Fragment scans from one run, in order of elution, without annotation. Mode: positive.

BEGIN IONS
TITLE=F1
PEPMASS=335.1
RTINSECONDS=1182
132.9 13
177.0 14
195.0 100
228.6 7
272.8 4
END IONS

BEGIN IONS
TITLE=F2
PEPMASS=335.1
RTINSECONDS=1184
132.9 15
140.8 5
150.9 4
176.8 13
195.0 100
228.8 7
END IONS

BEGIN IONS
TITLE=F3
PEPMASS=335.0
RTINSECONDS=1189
132.9 13
140.6 5
150.9 5
176.9 12
194.9 100
228.9 7
272.8 6
END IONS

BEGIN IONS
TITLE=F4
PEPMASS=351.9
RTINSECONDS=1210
206.0 30
232.0 13
248.2 13
300.7 10
332.6 52
345.5 100
END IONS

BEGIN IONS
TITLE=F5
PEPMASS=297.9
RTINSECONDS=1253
121.0 4
151.2 5
156.2 6
157.0 4
165.0 5
166.6 5
180.9 5
196.9 6
224.1 4
233.8 8
244.9 21
262.3 9
263.1 49
279.1 5
280.1 100
281.0 57
297.6 9
298.2 25
END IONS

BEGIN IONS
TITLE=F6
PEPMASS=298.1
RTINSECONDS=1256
139.0 4
150.9 3
165.0 10
167.8 4
171.2 5
178.7 8
196.8 3
210.8 6
221.1 4
234.2 4
245.1 18
250.5 5
262.2 3
263.1 55
279.5 5
280.2 100
281.1 40
297.9 11
END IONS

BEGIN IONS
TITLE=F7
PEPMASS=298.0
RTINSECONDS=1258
125.2 4
148.8 4
150.9 5
153.1 3
169.0 4
178.8 8
183.0 4
189.0 3
193.0 5
207.0 4
245.1 19
263.1 64
280.1 100
281.0 67
298.0 5
END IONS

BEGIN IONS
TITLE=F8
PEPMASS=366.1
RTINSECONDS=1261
232.3 28
234.7 75
268.1 23
278.7 10
280.8 29
282.2 30
293.8 99
301.5 36
304.5 70
319.0 15
320.8 100
328.0 33
344.3 88
346.8 30
348.2 38
349.2 87
355.8 57
366.4 50
END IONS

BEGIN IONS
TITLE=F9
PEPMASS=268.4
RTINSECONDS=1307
99.3 19
100.0 37
136.9 50
144.8 51
162.1 24
165.3 20
180.8 20
185.6 27
205.0 26
225.2 17
226.7 12
230.3 15
233.0 38
239.0 20
250.0 20
250.9 20
262.5 100
266.0 22
END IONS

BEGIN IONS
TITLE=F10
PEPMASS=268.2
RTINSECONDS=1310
84.8 6
121.6 7
136.8 5
138.7 7
149.1 22
152.9 16
188.7 5
203.2 7
208.9 8
210.9 12
224.3 4
226.1 7
239.5 3
243.6 10
249.2 13
250.6 36
252.3 10
268.2 100
END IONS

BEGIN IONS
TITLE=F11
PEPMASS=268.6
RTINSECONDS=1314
108.7 44
122.0 12
134.6 5
152.8 16
168.7 11
202.9 6
206.0 22
215.0 11
223.9 20
227.0 15
232.1 14
233.0 44
241.2 12
250.9 98
258.7 23
268.2 100
END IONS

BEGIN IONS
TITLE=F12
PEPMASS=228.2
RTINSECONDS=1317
69.0 6
70.7 4
72.2 3
84.9 11
88.0 31
97.0 4
98.2 5
102.1 37
116.2 16
120.4 5
122.7 5
130.1 7
149.2 7
167.3 3
184.7 2
196.9 4
209.2 7
228.2 100
END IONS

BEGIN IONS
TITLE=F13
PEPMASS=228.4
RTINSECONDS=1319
74.1 5
81.2 6
82.8 7
88.1 71
97.5 4
100.0 4
102.0 47
116.0 40
130.1 10
144.1 6
156.1 17
157.2 6
158.3 8
171.7 7
198.7 9
209.0 10
212.4 4
228.1 100
END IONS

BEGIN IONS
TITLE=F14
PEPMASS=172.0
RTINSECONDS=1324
109.0 3
154.3 17
154.9 100
171.7 3
END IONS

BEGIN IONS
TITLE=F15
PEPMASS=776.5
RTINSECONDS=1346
221.0 4
300.9 4
352.9 7
396.8 4
420.6 4
434.8 5
441.1 6
519.2 19
529.2 8
547.3 5
564.9 6
640.5 4
660.4 4
715.3 5
758.7 17
759.3 100
774.2 5
776.6 10
END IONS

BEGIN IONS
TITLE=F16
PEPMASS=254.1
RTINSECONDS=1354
81.1 6
99.9 4
122.9 8
124.9 6
135.0 11
136.9 8
142.0 4
153.0 3
156.0 9
163.0 12
170.1 7
184.0 9
193.2 3
198.0 4
218.0 6
219.0 100
236.3 9
237.1 99
END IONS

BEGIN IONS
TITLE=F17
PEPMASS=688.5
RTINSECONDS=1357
521.0 24
546.0 41
627.4 54
631.4 36
659.8 62
671.2 100
680.2 19
688.5 62
END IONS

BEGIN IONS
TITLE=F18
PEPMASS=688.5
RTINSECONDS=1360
256.9 18
263.5 13
300.5 6
345.0 14
370.2 21
458.6 21
477.0 20
497.5 16
565.2 36
661.4 32
671.3 100
688.7 56
END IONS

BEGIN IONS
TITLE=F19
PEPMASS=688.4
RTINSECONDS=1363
220.8 7
256.9 9
264.9 6
300.9 15
309.2 7
352.9 4
477.0 4
494.3 3
503.3 10
565.4 5
583.1 13
671.3 100
END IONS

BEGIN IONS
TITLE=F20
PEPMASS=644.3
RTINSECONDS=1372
256.8 10
309.0 12
414.8 5
416.5 8
432.8 9
450.6 18
471.1 6
482.6 14
583.0 17
585.6 7
627.3 50
644.5 100
END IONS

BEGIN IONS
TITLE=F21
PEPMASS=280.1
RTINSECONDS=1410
81.1 4
136.9 4
142.0 5
149.1 4
156.0 4
163.1 3
166.1 5
166.9 10
170.0 4
178.9 3
183.9 3
197.9 4
245.0 44
263.1 100
END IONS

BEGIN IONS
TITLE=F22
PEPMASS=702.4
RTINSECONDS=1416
218.9 15
282.9 25
309.2 36
311.2 13
358.1 4
371.2 16
414.6 10
431.1 14
432.4 51
459.0 30
484.4 4
502.7 71
503.3 100
644.2 7
657.2 27
683.5 54
684.2 7
702.7 84
END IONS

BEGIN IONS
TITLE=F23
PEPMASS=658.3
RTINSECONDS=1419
280.9 3
308.9 8
459.0 84
561.4 5
630.1 3
640.1 10
641.4 20
658.6 100
END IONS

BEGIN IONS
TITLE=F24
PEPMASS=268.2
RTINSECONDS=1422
96.9 3
121.0 4
122.9 9
127.7 5
135.1 9
136.7 3
138.9 5
149.2 6
155.9 6
166.8 4
170.0 3
177.1 6
179.3 6
197.9 11
232.3 3
233.0 97
250.3 6
251.1 100
END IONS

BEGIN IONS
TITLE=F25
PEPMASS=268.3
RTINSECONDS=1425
81.2 6
95.2 5
114.0 4
124.8 4
128.0 5
135.1 5
148.8 11
151.0 4
156.0 5
163.0 5
177.0 4
183.8 3
198.0 3
212.1 3
232.4 5
233.1 55
250.5 10
251.1 100
END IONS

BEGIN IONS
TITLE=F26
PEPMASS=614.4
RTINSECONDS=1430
270.8 27
323.1 38
349.4 35
415.1 100
578.5 9
597.3 26
614.6 65
END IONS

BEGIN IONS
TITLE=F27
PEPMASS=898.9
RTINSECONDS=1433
411.3 12
412.0 10
487.1 16
491.9 14
552.0 6
603.6 8
681.4 14
739.3 9
769.4 5
783.2 22
807.5 8
813.2 5
842.1 7
851.6 10
854.4 11
863.4 10
896.9 18
898.5 100
END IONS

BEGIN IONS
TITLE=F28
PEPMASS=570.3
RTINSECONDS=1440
220.7 24
311.2 11
369.8 15
371.1 100
395.1 12
525.2 21
550.9 9
553.2 92
END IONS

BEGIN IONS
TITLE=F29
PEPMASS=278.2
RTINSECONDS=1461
151.2 5
166.1 100
278.1 41
END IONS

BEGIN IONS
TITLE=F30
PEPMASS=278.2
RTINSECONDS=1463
151.1 7
166.1 100
167.1 5
278.2 37
END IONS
